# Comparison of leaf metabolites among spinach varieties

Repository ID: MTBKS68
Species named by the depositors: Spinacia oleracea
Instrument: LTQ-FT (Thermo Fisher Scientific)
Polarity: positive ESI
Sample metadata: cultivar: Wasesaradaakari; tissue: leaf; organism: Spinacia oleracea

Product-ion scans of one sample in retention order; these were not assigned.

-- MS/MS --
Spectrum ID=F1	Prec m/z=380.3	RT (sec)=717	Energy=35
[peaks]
312.0 | 100
249.1 | 20

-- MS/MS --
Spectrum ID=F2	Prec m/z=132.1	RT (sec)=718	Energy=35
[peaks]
86.3 | 100

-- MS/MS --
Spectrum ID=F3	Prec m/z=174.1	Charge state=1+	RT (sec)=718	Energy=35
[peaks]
165.1 | 42
157.2 | 70
156.1 | 100
155.5 | 11
153.3 | 23
151.3 | 10
150.5 | 8
146.0 | 23
143.7 | 25
133.3 | 7
132.3 | 36
128.3 | 30
115.3 | 91
114.2 | 96

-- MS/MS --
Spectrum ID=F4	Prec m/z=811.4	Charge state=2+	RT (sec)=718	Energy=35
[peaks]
1222.5 | 8
1166.6 | 5
1165.5 | 18
1164.5 | 6
793.6 | 8
788.9 | 8
788.3 | 13
737.9 | 5
736.9 | 100
723.5 | 4
722.8 | 9
680.8 | 11
680.2 | 46
666.4 | 12

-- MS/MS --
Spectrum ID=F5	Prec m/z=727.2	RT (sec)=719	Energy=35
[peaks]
551.1 | 19
389.1 | 100

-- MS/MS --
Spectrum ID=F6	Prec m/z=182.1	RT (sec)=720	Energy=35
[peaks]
165.1 | 100
136.2 | 25

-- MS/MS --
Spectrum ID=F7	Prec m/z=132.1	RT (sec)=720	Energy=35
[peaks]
86.2 | 100

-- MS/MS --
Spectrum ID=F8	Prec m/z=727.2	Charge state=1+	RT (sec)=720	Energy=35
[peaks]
551.1 | 21
389.1 | 100

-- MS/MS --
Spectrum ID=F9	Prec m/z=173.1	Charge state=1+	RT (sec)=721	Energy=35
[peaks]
164.1 | 12
161.3 | 15
156.0 | 28
155.1 | 100
152.3 | 23
145.1 | 85
132.1 | 39
131.4 | 20
128.9 | 51
127.2 | 37
117.2 | 77
115.1 | 22
99.2 | 32
59.4 | 67

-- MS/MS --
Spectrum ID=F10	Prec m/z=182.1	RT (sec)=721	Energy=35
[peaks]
165.1 | 100
136.2 | 26

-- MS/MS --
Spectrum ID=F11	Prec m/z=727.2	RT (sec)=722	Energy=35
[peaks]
551.2 | 18
389.2 | 100

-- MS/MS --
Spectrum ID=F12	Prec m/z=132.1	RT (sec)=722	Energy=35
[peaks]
86.2 | 100
